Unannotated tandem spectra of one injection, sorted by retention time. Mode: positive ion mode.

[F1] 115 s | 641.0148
• 602.0297 → 100
• 582.0140 → 31
• 415.9642 → 20
• 404.0140 → 22
• 379.2953 → 22
• 371.9898 → 19
• 329.8831 → 22
• 252.9329 → 24
• 252.0968 → 22
• 225.9388 → 19

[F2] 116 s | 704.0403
• 645.0110 → 26
• 644.0897 → 5
• 644.0097 → 100
• 641.0016 → 3
• 622.0313 → 4
• 518.9193 → 4
• 458.0000 → 5
• 416.9591 → 3
• 226.9309 → 3
• 84.9587 → 3

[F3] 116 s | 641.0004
• 641.0038 → 100
• 637.9818 → 12
• 602.0205 → 56
• 582.0070 → 18
• 518.0143 → 17
• 472.3637 → 11
• 349.0042 → 12
• 282.0008 → 12
• 268.9261 → 13
• 250.8469 → 13

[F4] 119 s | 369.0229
• 360.0234 → 76
• 352.0692 → 52
• 350.0109 → 54
• 349.0303 → 80
• 349.0053 → 100
• 341.2168 → 57
• 326.8922 → 54
• 271.9330 → 67
• 241.1751 → 59
• 181.0344 → 52

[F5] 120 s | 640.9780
• 603.0302 → 47
• 602.0142 → 100
• 542.0118 → 36
• 472.5359 → 28
• 466.8579 → 24
• 416.4194 → 23
• 415.9683 → 25
• 333.9784 → 22
• 286.9790 → 26
• 269.0481 → 22

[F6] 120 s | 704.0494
• 661.9744 → 6
• 646.0195 → 5
• 645.0127 → 20
• 644.0099 → 100
• 622.0969 → 5
• 622.0324 → 8
• 602.0219 → 8
• 242.9501 → 5
• 214.9845 → 5
• 98.9206 → 6

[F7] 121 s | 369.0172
• 366.9522 → 72
• 360.0238 → 65
• 358.0071 → 57
• 350.2808 → 80
• 349.0076 → 100
• 338.7589 → 80
• 331.9546 → 59
• 297.9926 → 61
• 247.9309 → 57
• 191.9580 → 70

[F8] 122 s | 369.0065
• 358.0068 → 64
• 355.9578 → 81
• 348.9941 → 100
• 347.6766 → 71
• 311.9539 → 71
• 291.9367 → 62
• 290.9283 → 79
• 219.1222 → 74
• 215.0048 → 62
• 212.9159 → 62

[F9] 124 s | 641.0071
• 641.0042 → 100
• 623.0312 → 8
• 603.0254 → 11
• 602.0212 → 17
• 547.4259 → 8
• 527.4775 → 7
• 458.0087 → 9
• 435.9845 → 8
• 262.9598 → 7
• 248.9787 → 8

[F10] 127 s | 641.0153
• 641.0062 → 100
• 602.0203 → 88
• 583.1094 → 16
• 562.0112 → 19
• 542.0035 → 14
• 522.4603 → 16
• 427.3600 → 13
• 296.2056 → 13
• 245.9412 → 40
• 228.9762 → 13

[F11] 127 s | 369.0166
• 351.8882 → 48
• 349.0014 → 100
• 345.1608 → 72
• 307.3363 → 43
• 273.1682 → 38
• 264.9785 → 36
• 247.9272 → 64
• 246.9155 → 43
• 245.9692 → 49
• 184.9650 → 54

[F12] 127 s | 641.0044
• 641.0066 → 100
• 637.9677 → 16
• 602.0226 → 62
• 582.0411 → 15
• 546.0234 → 18
• 519.0308 → 18
• 518.0066 → 24
• 485.1036 → 19
• 438.7564 → 14
• 268.9214 → 16

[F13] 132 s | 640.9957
• 641.0040 → 100
• 602.0631 → 27
• 602.0196 → 75
• 582.0162 → 19
• 569.8607 → 19
• 558.8936 → 22
• 542.0170 → 25
• 492.9420 → 23
• 435.9931 → 29
• 247.0440 → 18

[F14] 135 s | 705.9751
• 705.9733 → 11
• 646.0240 → 4
• 645.0057 → 14
• 644.0093 → 100
• 643.9309 → 6
• 622.0354 → 6
• 606.2924 → 4
• 600.4039 → 4
• 558.8191 → 4
• 398.0369 → 4

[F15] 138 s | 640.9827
• 603.0091 → 30
• 602.0296 → 100
• 584.4976 → 35
• 562.0071 → 46
• 504.4157 → 29
• 455.9762 → 28
• 296.9866 → 29
• 278.9532 → 35
• 246.9198 → 29
• 210.9200 → 36

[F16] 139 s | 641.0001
• 640.9997 → 100
• 623.0410 → 17
• 603.0324 → 21
• 602.0217 → 68
• 599.9795 → 13
• 582.0182 → 13
• 522.8864 → 13
• 391.9714 → 13
• 390.9645 → 13
• 233.0043 → 14

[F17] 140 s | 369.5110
• 360.0181 → 100
• 349.2203 → 87
• 348.9995 → 87
• 348.0014 → 90
• 310.7758 → 74
• 287.9582 → 69
• 234.9952 → 69
• 229.9219 → 77
• 178.9412 → 72
• 158.9953 → 72

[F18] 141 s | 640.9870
• 638.0135 → 16
• 602.0166 → 100
• 505.8780 → 11
• 493.9761 → 11
• 411.4300 → 14
• 328.9544 → 12
• 306.9803 → 12
• 222.9863 → 14
• 204.9720 → 14
• 125.9905 → 12

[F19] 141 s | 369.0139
• 358.0125 → 77
• 349.0079 → 100
• 348.0337 → 62
• 313.9447 → 73
• 309.8237 → 75
• 307.9883 → 98
• 286.0630 → 70
• 243.9397 → 62
• 212.9120 → 73
• 120.0838 → 75

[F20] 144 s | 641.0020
• 641.0016 → 100
• 624.0250 → 12
• 622.0117 → 11
• 603.0210 → 15
• 602.0222 → 31
• 582.0157 → 12
• 574.4946 → 11
• 564.9688 → 12
• 404.4410 → 14
• 375.0313 → 11

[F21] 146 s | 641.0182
• 602.0243 → 100
• 599.9348 → 23
• 582.0159 → 24
• 559.8518 → 23
• 504.0094 → 23
• 477.9804 → 24
• 455.9729 → 25
• 316.9373 → 27
• 248.9404 → 22
• 215.0091 → 26

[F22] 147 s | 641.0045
• 641.0065 → 100
• 622.0236 → 19
• 612.9293 → 11
• 602.0240 → 43
• 581.9949 → 12
• 472.8465 → 10
• 255.0007 → 11
• 239.1335 → 10
• 235.9995 → 14
• 209.9851 → 12

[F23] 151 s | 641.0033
• 641.0004 → 100
• 603.0303 → 13
• 602.0227 → 44
• 582.0309 → 12
• 581.9999 → 18
• 538.0144 → 15
• 518.0151 → 16
• 339.1981 → 13
• 332.9805 → 12
• 269.9392 → 12

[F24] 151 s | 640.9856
• 602.0334 → 100
• 479.9883 → 33
• 466.8712 → 29
• 459.9977 → 32
• 421.9273 → 35
• 374.9967 → 33
• 317.0809 → 36
• 311.9698 → 27
• 262.9746 → 28
• 250.9120 → 34

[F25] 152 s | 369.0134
• 360.0091 → 60
• 358.0141 → 74
• 348.0114 → 100
• 332.3282 → 74
• 328.9910 → 96
• 327.9380 → 77
• 325.2220 → 77
• 310.9566 → 64
• 241.0367 → 70
• 191.9634 → 62

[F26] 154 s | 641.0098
• 641.0020 → 100
• 603.0171 → 31
• 602.0235 → 68
• 582.0192 → 18
• 502.0262 → 16
• 483.9145 → 20
• 468.8200 → 16
• 349.0076 → 23
• 211.9853 → 17
• 185.9434 → 17

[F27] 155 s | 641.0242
• 602.0185 → 100
• 562.0174 → 42
• 518.0076 → 38
• 477.9897 → 38
• 435.8661 → 42
• 420.9075 → 31
• 371.9724 → 55
• 361.8138 → 33
• 307.9977 → 32
• 254.9268 → 42

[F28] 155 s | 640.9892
• 622.0089 → 30
• 602.0279 → 96
• 601.9976 → 100
• 576.1602 → 36
• 540.0128 → 30
• 430.9620 → 26
• 367.9028 → 35
• 339.0175 → 30
• 334.9451 → 27
• 215.9134 → 26

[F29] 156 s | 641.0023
• 641.0000 → 100
• 637.9634 → 11
• 622.0211 → 15
• 604.0339 → 11
• 602.0182 → 63
• 538.0039 → 13
• 465.1427 → 10
• 437.0526 → 13
• 210.9984 → 11
• 148.0531 → 10

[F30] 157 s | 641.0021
• 641.0005 → 100
• 621.9780 → 9
• 603.0358 → 10
• 602.0209 → 28
• 583.0102 → 7
• 582.0157 → 14
• 491.8634 → 10
• 473.5031 → 6
• 318.9187 → 6
• 288.9634 → 6

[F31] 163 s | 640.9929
• 641.0021 → 100
• 602.0200 → 66
• 545.9891 → 19
• 520.0070 → 16
• 486.5550 → 18
• 451.2983 → 17
• 328.8998 → 17
• 326.0294 → 14
• 289.0130 → 19
• 175.9541 → 16

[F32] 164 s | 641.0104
• 641.0012 → 100
• 603.0242 → 21
• 602.0234 → 81
• 582.0101 → 29
• 559.9436 → 22
• 517.9885 → 19
• 422.8882 → 28
• 266.0779 → 19
• 258.9372 → 19
• 139.9887 → 21

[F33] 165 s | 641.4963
• 641.5050 → 49
• 637.9223 → 27
• 602.0258 → 100
• 581.9855 → 28
• 566.4173 → 31
• 539.0262 → 34
• 480.4896 → 31
• 459.9836 → 34
• 281.1029 → 27
• 256.1712 → 28

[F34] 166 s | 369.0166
• 369.0182 → 85
• 359.0105 → 54
• 358.0113 → 100
• 349.0071 → 63
• 347.9983 → 69
• 338.9934 → 80
• 248.9034 → 63
• 247.9274 → 87
• 246.9181 → 52
• 238.9874 → 56

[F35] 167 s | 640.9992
• 641.0039 → 100
• 638.0035 → 9
• 622.0250 → 13
• 603.0297 → 16
• 602.0273 → 24
• 582.0204 → 9
• 540.0093 → 9
• 310.9849 → 9
• 308.9782 → 11
• 245.8788 → 8

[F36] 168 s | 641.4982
• 641.4984 → 37
• 619.9662 → 14
• 603.0204 → 20
• 602.0255 → 100
• 558.9209 → 13
• 541.9291 → 14
• 521.9437 → 14
• 521.0215 → 14
• 247.9358 → 16
• 156.9792 → 16

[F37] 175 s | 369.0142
• 360.0099 → 67
• 350.0135 → 37
• 349.0042 → 100
• 338.9961 → 43
• 338.0041 → 56
• 319.7117 → 34
• 296.1147 → 36
• 272.9515 → 39
• 262.9847 → 34
• 120.9815 → 39

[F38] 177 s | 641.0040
• 641.0048 → 100
• 602.0226 → 93
• 583.0053 → 17
• 562.0006 → 17
• 381.9297 → 23
• 353.9211 → 20
• 349.9590 → 15
• 303.8031 → 17
• 254.9404 → 16
• 187.9520 → 16

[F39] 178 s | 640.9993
• 641.0004 → 100
• 637.9604 → 12
• 602.0624 → 9
• 602.0177 → 38
• 561.9948 → 9
• 548.0181 → 10
• 531.0225 → 17
• 475.0394 → 11
• 413.9781 → 15
• 368.9215 → 9

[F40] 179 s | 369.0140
• 357.1173 → 63
• 349.0113 → 68
• 348.0023 → 100
• 340.0029 → 60
• 338.9955 → 53
• 335.2728 → 55
• 329.7172 → 53
• 297.9937 → 57
• 269.9488 → 50
• 188.9754 → 58

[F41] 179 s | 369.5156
• 349.0049 → 100
• 338.7231 → 81
• 312.7523 → 71
• 311.0326 → 71
• 269.9402 → 71
• 234.9281 → 69
• 227.0681 → 69
• 195.8712 → 81
• 138.9988 → 71
• 120.9791 → 71

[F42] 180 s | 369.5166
• 362.1998 → 33
• 359.2514 → 30
• 358.0157 → 100
• 349.2334 → 37
• 349.0040 → 82
• 348.7735 → 30
• 347.9990 → 59
• 347.0666 → 29
• 298.9799 → 33
• 290.0126 → 29

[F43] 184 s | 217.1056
• 217.1056 → 100
• 207.0246 → 9
• 203.9722 → 9
• 194.9338 → 7
• 192.9979 → 9
• 174.9372 → 6
• 147.9803 → 6

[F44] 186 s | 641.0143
• 602.0222 → 100
• 597.9628 → 36
• 423.9293 → 21
• 393.9790 → 27
• 292.9453 → 25
• 279.9261 → 26
• 228.9170 → 21
• 227.9765 → 26
• 204.9791 → 22
• 159.0105 → 21

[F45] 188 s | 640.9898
• 603.0312 → 54
• 602.0242 → 100
• 524.8409 → 19
• 518.0031 → 21
• 497.9983 → 23
• 395.1130 → 21
• 315.0001 → 24
• 245.9002 → 30
• 211.9991 → 34
• 189.9628 → 21

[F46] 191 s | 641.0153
• 622.0285 → 40
• 602.5626 → 28
• 602.0243 → 100
• 560.9941 → 25
• 536.4559 → 25
• 429.9923 → 29
• 331.9438 → 30
• 279.8664 → 28
• 255.0882 → 24
• 225.9825 → 22

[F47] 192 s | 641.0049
• 641.0027 → 100
• 622.0104 → 11
• 602.1022 → 8
• 602.0225 → 32
• 582.0110 → 10
• 540.0112 → 10
• 518.0064 → 7
• 480.0154 → 10
• 388.9550 → 8
• 184.9646 → 7

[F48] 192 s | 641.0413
• 637.9529 → 38
• 622.0121 → 34
• 602.0280 → 100
• 579.2312 → 29
• 539.9983 → 31
• 524.9816 → 47
• 473.5235 → 29
• 427.9889 → 44
• 404.8663 → 31
• 295.0096 → 34

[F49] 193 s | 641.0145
• 602.0361 → 100
• 568.9995 → 30
• 563.1502 → 33
• 525.9388 → 29
• 520.0042 → 30
• 517.9940 → 33
• 413.9879 → 33
• 408.8662 → 31
• 212.9239 → 36
• 168.0053 → 29

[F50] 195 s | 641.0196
• 635.1584 → 23
• 602.0276 → 100
• 582.0222 → 44
• 562.0154 → 37
• 545.4810 → 25
• 455.9783 → 30
• 400.9708 → 20
• 395.8339 → 29
• 380.1625 → 24
• 373.9712 → 37

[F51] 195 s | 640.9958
• 641.0044 → 99
• 622.0104 → 21
• 602.0226 → 100
• 583.0361 → 15
• 519.9960 → 15
• 469.3463 → 17
• 413.0561 → 15
• 290.9012 → 18
• 254.9530 → 19
• 236.9444 → 16

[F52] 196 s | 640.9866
• 617.9724 → 24
• 602.0217 → 100
• 587.7057 → 19
• 518.0099 → 45
• 491.1644 → 19
• 476.4843 → 25
• 455.9947 → 19
• 454.0009 → 24
• 267.9359 → 18
• 247.9352 → 20

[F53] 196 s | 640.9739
• 612.9943 → 28
• 603.0160 → 45
• 602.0159 → 100
• 562.4326 → 32
• 412.4926 → 41
• 363.0158 → 25
• 298.9860 → 33
• 212.9315 → 26
• 125.9903 → 30
• 81.0708 → 28

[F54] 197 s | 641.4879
• 622.0284 → 52
• 602.0117 → 100
• 582.0142 → 91
• 518.0026 → 54
• 515.5005 → 48
• 457.9676 → 45
• 445.8993 → 48
• 254.9232 → 49
• 249.9623 → 49
• 235.9589 → 43

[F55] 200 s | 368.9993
• 359.0092 → 62
• 348.0075 → 51
• 345.9503 → 100
• 340.0137 → 51
• 338.6734 → 53
• 337.9977 → 57
• 318.0895 → 62
• 269.9874 → 53
• 204.9796 → 58
• 201.9746 → 60

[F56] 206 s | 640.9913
• 641.0000 → 100
• 602.0190 → 73
• 600.9589 → 19
• 596.7211 → 26
• 582.0056 → 26
• 538.0083 → 19
• 478.0104 → 16
• 455.9831 → 33
• 315.9645 → 16
• 231.0430 → 24

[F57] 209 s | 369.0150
• 367.2244 → 100
• 367.0414 → 69
• 361.8938 → 62
• 328.8994 → 60
• 285.9897 → 90
• 265.9505 → 67
• 237.0271 → 54
• 155.0134 → 69
• 132.9875 → 54
• 115.0303 → 65

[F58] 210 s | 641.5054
• 603.0211 → 31
• 602.0190 → 100
• 582.0262 → 55
• 517.9980 → 29
• 513.8149 → 25
• 385.3192 → 28
• 311.9417 → 24
• 309.9514 → 28
• 279.9252 → 33
• 267.9531 → 27

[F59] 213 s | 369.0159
• 367.2039 → 52
• 355.9473 → 68
• 349.0050 → 86
• 340.8833 → 48
• 318.7897 → 59
• 297.9923 → 44
• 297.7083 → 43
• 247.9340 → 100
• 245.9622 → 49
• 124.0714 → 46

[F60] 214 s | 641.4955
• 622.0247 → 41
• 603.0333 → 47
• 602.0138 → 100
• 535.0482 → 46
• 391.0313 → 40
• 353.9530 → 39
• 299.9326 → 49
• 258.9311 → 37
• 212.9207 → 46
• 174.9803 → 41

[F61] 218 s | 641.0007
• 641.0090 → 100
• 637.9688 → 28
• 602.0253 → 53
• 597.9722 → 29
• 562.0171 → 28
• 518.0163 → 34
• 455.9835 → 32
• 366.9240 → 25
• 289.0027 → 26
• 225.9715 → 25

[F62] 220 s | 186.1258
• 186.1292 → 19
• 182.1246 → 8
• 181.9528 → 12
• 181.1252 → 26
• 181.0927 → 9
• 180.0215 → 9
• 163.1143 → 100
• 153.9766 → 9
• 146.1012 → 8
• 127.0921 → 8

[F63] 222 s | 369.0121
• 367.0449 → 35
• 358.0143 → 100
• 350.2385 → 33
• 348.0033 → 47
• 340.0330 → 36
• 332.8980 → 36
• 332.0068 → 33
• 328.6751 → 36
• 286.9922 → 32
• 245.9842 → 33

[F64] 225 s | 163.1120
• 153.0485 → 32
• 151.0666 → 100
• 149.0652 → 44
• 137.0552 → 67
• 134.9785 → 30
• 123.0769 → 23
• 109.1004 → 19

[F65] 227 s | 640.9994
• 641.0011 → 100
• 602.0224 → 18
• 601.9838 → 8
• 562.0146 → 10
• 539.9951 → 7
• 498.0089 → 10
• 458.7963 → 7
• 457.4830 → 7
• 292.8205 → 8
• 239.0459 → 9

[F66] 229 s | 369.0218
• 358.0177 → 77
• 338.7455 → 100
• 328.6951 → 87
• 311.9472 → 79
• 292.9072 → 83
• 285.1854 → 77
• 265.7722 → 74
• 211.9654 → 77
• 191.9649 → 77
• 107.0819 → 72

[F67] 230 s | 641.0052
• 640.9967 → 100
• 602.0244 → 56
• 597.9545 → 11
• 406.4518 → 12
• 348.2121 → 13
• 260.9391 → 13
• 254.9216 → 12
• 182.9165 → 11
• 151.9468 → 11
• 111.0807 → 13

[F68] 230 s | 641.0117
• 637.9702 → 26
• 602.0757 → 31
• 602.0248 → 100
• 597.9632 → 27
• 574.9625 → 29
• 562.0106 → 35
• 536.2508 → 27
• 463.0232 → 27
• 334.8596 → 23
• 288.9616 → 26

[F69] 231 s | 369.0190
• 360.0181 → 100
• 358.0131 → 56
• 352.7456 → 37
• 348.0035 → 81
• 340.0003 → 40
• 339.0014 → 45
• 273.0243 → 36
• 271.9336 → 81
• 247.9344 → 64
• 150.9902 → 39

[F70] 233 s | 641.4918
• 602.0142 → 54
• 582.0143 → 100
• 580.0662 → 34
• 518.0057 → 70
• 483.5060 → 38
• 440.8953 → 34
• 354.9962 → 42
• 354.9562 → 34
• 304.9125 → 37
• 274.9292 → 34

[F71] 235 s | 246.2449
• 246.2436 → 100
• 229.2372 → 3
• 225.0260 → 4
• 217.0450 → 4
• 216.9915 → 4
• 199.0151 → 4
• 191.0295 → 5
• 186.9161 → 3
• 157.0415 → 4
• 146.0971 → 4

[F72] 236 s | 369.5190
• 348.9982 → 100
• 348.0115 → 48
• 347.7358 → 44
• 338.0036 → 36
• 333.1896 → 44
• 306.7318 → 36
• 243.9386 → 39
• 216.9624 → 35
• 170.9663 → 44
• 81.0666 → 39

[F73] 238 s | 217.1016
• 217.1038 → 100
• 209.9645 → 10
• 208.1750 → 5
• 205.0899 → 8
• 177.0044 → 10
• 164.0300 → 8
• 151.9817 → 11
• 151.9317 → 9

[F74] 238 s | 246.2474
• 246.2451 → 100
• 238.8627 → 8
• 233.0295 → 6
• 229.0611 → 9
• 228.2332 → 13
• 208.9763 → 10
• 183.0109 → 7
• 144.9943 → 9
• 106.0791 → 9

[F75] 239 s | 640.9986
• 641.0032 → 100
• 602.0135 → 53
• 601.9629 → 24
• 582.0219 → 25
• 549.0202 → 25
• 542.0259 → 34
• 517.9993 → 26
• 352.9046 → 23
• 285.9515 → 22
• 253.0059 → 21

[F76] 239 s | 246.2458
• 246.2444 → 100
• 240.0052 → 5
• 230.9731 → 7
• 202.2164 → 9
• 184.2035 → 7
• 176.1095 → 7
• 144.0370 → 7
• 126.0428 → 10
• 100.9882 → 8
• 88.0741 → 7

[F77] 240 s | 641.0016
• 641.0016 → 100
• 602.0228 → 53
• 595.0134 → 21
• 579.9867 → 23
• 512.8782 → 21
• 496.0047 → 23
• 493.4898 → 21
• 457.9839 → 22
• 226.9906 → 23
• 223.9321 → 21

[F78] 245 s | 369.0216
• 358.0094 → 100
• 349.0066 → 94
• 308.9018 → 73
• 297.9868 → 76
• 281.9720 → 63
• 248.9784 → 69
• 243.9338 → 75
• 233.0657 → 78
• 184.0684 → 69
• 131.0814 → 75

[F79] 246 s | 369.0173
• 349.0060 → 100
• 328.0039 → 60
• 283.0849 → 49
• 272.9368 → 40
• 268.9224 → 51
• 260.9667 → 65
• 246.9967 → 47
• 235.9739 → 40
• 212.9545 → 58
• 156.9991 → 44

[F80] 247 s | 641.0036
• 641.0041 → 94
• 622.0242 → 25
• 602.0240 → 100
• 565.9661 → 30
• 483.1522 → 27
• 378.9655 → 31
• 376.9584 → 24
• 322.9790 → 24
• 244.9471 → 31
• 219.0687 → 31

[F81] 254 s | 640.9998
• 641.0038 → 100
• 602.0151 → 48
• 582.0214 → 29
• 521.9989 → 43
• 475.9982 → 26
• 457.0748 → 28
• 311.0028 → 26
• 257.0605 → 28
• 245.9304 → 34
• 229.0123 → 27

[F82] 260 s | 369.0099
• 358.0070 → 35
• 349.0017 → 100
• 348.0103 → 42
• 339.1092 → 47
• 329.0050 → 66
• 253.0338 → 38
• 247.9627 → 44
• 247.9278 → 43
• 231.2086 → 45
• 100.9724 → 35

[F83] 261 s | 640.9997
• 641.0065 → 100
• 603.0349 → 16
• 602.0253 → 63
• 597.9874 → 16
• 562.0088 → 17
• 502.5717 → 16
• 272.9282 → 22
• 228.9508 → 15
• 167.0142 → 16
• 131.9563 → 21

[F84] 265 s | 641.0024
• 641.0099 → 100
• 639.0408 → 25
• 619.8431 → 23
• 603.0172 → 22
• 602.0218 → 64
• 597.1180 → 20
• 584.9114 → 25
• 493.0997 → 23
• 458.8177 → 20
• 212.9153 → 26

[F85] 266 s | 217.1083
• 211.0129 → 76
• 183.0237 → 84
• 175.9959 → 96
• 167.0157 → 92
• 162.9910 → 72
• 156.0497 → 72
• 125.1006 → 100
• 93.0726 → 72
• 85.0256 → 76
• 83.0823 → 92

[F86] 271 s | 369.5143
• 367.2755 → 27
• 367.2153 → 27
• 354.0346 → 39
• 349.0026 → 100
• 338.9991 → 27
• 330.0656 → 34
• 330.0226 → 27
• 329.9519 → 26
• 247.9373 → 30
• 228.9779 → 26

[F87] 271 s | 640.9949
• 640.9996 → 85
• 602.0206 → 100
• 573.0009 → 24
• 513.0291 → 20
• 408.0808 → 18
• 400.0113 → 21
• 369.9249 → 19
• 266.9234 → 16
• 259.9548 → 17
• 131.0285 → 18

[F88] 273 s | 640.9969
• 602.0189 → 100
• 585.4213 → 45
• 518.0253 → 44
• 487.0826 → 48
• 397.2482 → 42
• 348.9156 → 42
• 299.9766 → 52
• 250.8998 → 42
• 243.9526 → 61
• 239.0838 → 69

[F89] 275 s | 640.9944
• 627.8992 → 78
• 603.0162 → 100
• 582.0180 → 62
• 540.0105 → 76
• 521.9899 → 82
• 515.8857 → 73
• 509.5300 → 67
• 477.9916 → 76
• 263.0246 → 87
• 243.9321 → 58

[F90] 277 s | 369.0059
• 350.3707 → 76
• 348.6999 → 50
• 348.0074 → 54
• 338.7598 → 43
• 297.9873 → 53
• 288.7100 → 57
• 247.9313 → 100
• 247.1112 → 44
• 236.0084 → 43
• 123.0368 → 53

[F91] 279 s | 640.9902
• 636.0358 → 64
• 602.0115 → 73
• 561.9993 → 67
• 484.7921 → 85
• 471.0893 → 70
• 309.9436 → 67
• 308.1406 → 61
• 277.1533 → 67
• 257.0007 → 100
• 162.9229 → 88

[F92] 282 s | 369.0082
• 357.0296 → 34
• 349.0510 → 41
• 347.9995 → 31
• 338.9990 → 100
• 338.6915 → 30
• 320.9856 → 32
• 318.9857 → 31
• 291.0991 → 41
• 286.7284 → 31
• 221.9694 → 37

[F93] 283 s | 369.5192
• 360.0025 → 88
• 349.0067 → 100
• 348.0078 → 78
• 339.0110 → 73
• 329.0015 → 95
• 325.9586 → 69
• 267.9453 → 45
• 229.9240 → 45
• 221.9397 → 51
• 192.9875 → 47

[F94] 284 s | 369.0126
• 369.0119 → 36
• 355.2073 → 39
• 350.7196 → 33
• 349.0096 → 52
• 297.9963 → 44
• 288.9862 → 34
• 269.9379 → 100
• 247.9358 → 47
• 144.9873 → 33
• 101.0011 → 41

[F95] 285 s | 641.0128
• 602.0262 → 100
• 588.1871 → 80
• 575.9749 → 93
• 465.4707 → 61
• 332.8867 → 95
• 316.8870 → 64
• 289.0325 → 100
• 280.9220 → 80
• 212.9106 → 61
• 124.0883 → 93

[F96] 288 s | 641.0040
• 641.0063 → 100
• 638.3872 → 30
• 622.0247 → 35
• 602.0244 → 59
• 595.0584 → 33
• 479.5161 → 32
• 473.1819 → 31
• 462.4158 → 33
• 455.9915 → 42
• 201.0152 → 29

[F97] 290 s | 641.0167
• 615.1053 → 42
• 610.9506 → 44
• 602.0103 → 100
• 564.9764 → 39
• 558.4682 → 42
• 399.9989 → 48
• 368.9806 → 41
• 217.0096 → 37
• 200.1633 → 37
• 164.9585 → 41

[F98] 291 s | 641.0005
• 641.0015 → 100
• 638.6871 → 20
• 622.0430 → 26
• 603.0264 → 19
• 602.0085 → 39
• 583.0209 → 23
• 552.9837 → 18
• 384.9468 → 17
• 344.0229 → 17
• 248.9194 → 18

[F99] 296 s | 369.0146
• 367.2049 → 86
• 358.0118 → 81
• 350.0206 → 86
• 345.3011 → 94
• 327.9922 → 100
• 290.9899 → 75
• 250.9344 → 72
• 185.9425 → 75
• 122.9888 → 75
• 120.9753 → 75

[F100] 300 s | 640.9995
• 641.0020 → 100
• 603.0434 → 14
• 584.0131 → 19
• 517.9980 → 14
• 516.0516 → 15
• 510.6225 → 15
• 322.9914 → 16
• 299.9025 → 19
• 278.9757 → 16
• 98.9849 → 15

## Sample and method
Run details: blank or medium control
